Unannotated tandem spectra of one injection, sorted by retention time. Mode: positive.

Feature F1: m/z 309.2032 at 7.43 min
strong (>30%): 201.001 242.064 221.006 265.196 164.963 280.080 220.925 98.987 148.958 150.046 219.036 184.005 213.137 95.089 224.048 172.951 104.108 138.963 151.074 220.071 282.084 154.942

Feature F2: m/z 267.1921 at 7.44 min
strong (>30%): 98.987 158.159 145.105 121.033 242.109 246.115 144.094 167.087 159.077 120.956 135.114 147.055 195.987 168.079 176.981 197.103 104.994 166.078 170.109 195.110 246.077 211.097

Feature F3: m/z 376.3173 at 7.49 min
strong (>30%): 179.142 123.080 133.104 135.116 157.102 107.087 83.117 207.142
medium (5-30%): 194.167 285.101 121.101 129.069 343.183 374.309 251.086 138.120 199.115 222.989 269.103 213.161 281.183 217.119

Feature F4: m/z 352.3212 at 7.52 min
strong (>30%): 95.090 136.113 78.961 157.110 135.121 183.215 117.091 158.189 210.184 174.078 161.059 165.151 319.118 123.085 123.118 119.016 230.070 311.060 142.158 169.106 220.153 221.123

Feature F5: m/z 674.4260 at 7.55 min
strong (>30%): 190.070 674.428 144.065 134.081
medium (5-30%): 404.288 282.119 367.188 130.051 135.084 221.120 375.297 303.235 403.277 207.134 516.210 107.943 325.127 382.203 283.685 375.243 129.071 270.091

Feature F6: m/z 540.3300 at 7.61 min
strong (>30%): 155.008 367.316 356.320 241.014 351.159 136.122 425.205 196.051 139.125 225.116 278.140 303.170 485.305 538.595 260.247 368.326 443.246 265.147 422.223 489.164 304.738 343.211

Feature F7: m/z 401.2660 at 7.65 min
strong (>30%): 341.173 399.314 251.132 194.843 316.163 149.096 147.079 203.176 283.694 354.242 117.074 123.117 235.178 197.133 317.165 193.003 359.129 165.084 243.057 224.068 319.192 324.215

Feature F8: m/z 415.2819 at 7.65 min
strong (>30%): 347.189 318.187 111.040 296.994 303.172 147.122 325.205 413.236 316.195 208.128 213.096 219.174 255.133 172.100 144.001 205.118 209.123 329.187 341.183 362.839 95.875 301.215

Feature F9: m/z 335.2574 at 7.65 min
strong (>30%): 179.141 123.078 109.101
medium (5-30%): 142.068 219.179 333.306 138.063 147.114 151.114 207.058 159.044 135.079 136.087 275.157 215.103 279.151 58.910 215.144 276.135 95.088 100.083 296.096

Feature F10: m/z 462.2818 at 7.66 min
strong (>30%): 402.259 350.151 402.314 238.115 276.188 274.197 127.075 443.250 249.182 133.067 208.134 373.305 299.197 460.309 193.092 294.188 309.120 96.901 125.059 175.161 258.090 291.224

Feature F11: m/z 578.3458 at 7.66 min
strong (>30%): 393.331 215.122 517.348 576.346 302.205 301.284 576.428 236.123 106.053 374.305 575.419 302.297 155.008 275.170 533.319 308.145 394.391 516.425 300.324 503.959 119.083 174.027

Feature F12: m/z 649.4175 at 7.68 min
strong (>30%): 347.194 348.196
medium (5-30%): 609.340 575.312 327.204 635.333 561.281 617.305 576.305 341.195 169.108 313.226 557.112 287.310 627.304 201.068 121.077 467.276 165.072 364.194 173.132 326.206

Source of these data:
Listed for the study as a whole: Acropora, Porites
Instrument: maXis
Material: coral or algae tissue disc
Method: maXis qTOF positive mode
Extract: 70% methanol
Transect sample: B
Setting: Millennium island
Data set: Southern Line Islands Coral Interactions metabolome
